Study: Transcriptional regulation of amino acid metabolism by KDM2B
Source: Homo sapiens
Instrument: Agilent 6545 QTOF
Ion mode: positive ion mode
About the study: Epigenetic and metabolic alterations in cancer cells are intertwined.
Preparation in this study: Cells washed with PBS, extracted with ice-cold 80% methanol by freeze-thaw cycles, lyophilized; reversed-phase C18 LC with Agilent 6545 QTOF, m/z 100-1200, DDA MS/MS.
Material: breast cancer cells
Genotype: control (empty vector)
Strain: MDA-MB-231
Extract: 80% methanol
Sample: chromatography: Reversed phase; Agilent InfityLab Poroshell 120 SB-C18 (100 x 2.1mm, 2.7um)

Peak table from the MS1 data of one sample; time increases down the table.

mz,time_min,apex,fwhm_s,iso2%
252.101,1.49,2.5e5,3,-
290.000,1.49,2.4e5,4,-
311.982,1.49,2.0e5,4,-
628.901,1.49,1.8e5,8,-
649.941,1.49,1.7e5,4,-
230.009,1.49,1.6e5,6,-
164.930,1.50,1.4e6,4,-
606.918,1.50,1.1e6,14,-
214.014,1.50,7.2e5,3,-
216.922,1.50,4.6e5,3,-
226.951,1.50,2.9e5,4,-
310.052,1.50,2.1e5,3,-
208.027,1.50,2.1e5,7,-
206.893,1.50,2.0e5,4,-
304.161,1.50,1.8e5,4,-
269.079,1.50,1.7e5,3,-
235.996,1.50,1.6e5,4,-
235.169,1.50,1.5e5,4,-
198.862,1.50,1.5e5,4,-
256.820,1.50,1.5e5,4,-
217.068,1.51,7.3e5,3,-
227.063,1.51,5.8e5,4,-
212.112,1.51,3.3e5,3,-
259.088,1.51,2.6e5,3,-
530.151,1.52,7.6e5,5,-
216.009,1.52,4.6e5,5,-
197.053,1.52,3.7e5,5,-
237.990,1.52,3.4e5,3,-
460.020,1.52,3.4e5,5,-
288.195,1.52,2.3e5,23,-
377.202,1.52,2.2e5,3,-
552.135,1.52,1.5e5,3,-
196.073,1.54,8.4e5,3,-
490.011,1.54,6.8e5,5,-
330.130,1.54,5.2e5,4,-
260.196,1.54,3.0e5,5,-
173.092,1.54,3.0e5,3,-
235.633,1.54,2.6e5,4,-
451.989,1.54,1.8e5,4,-
155.042,1.54,1.8e5,3,-
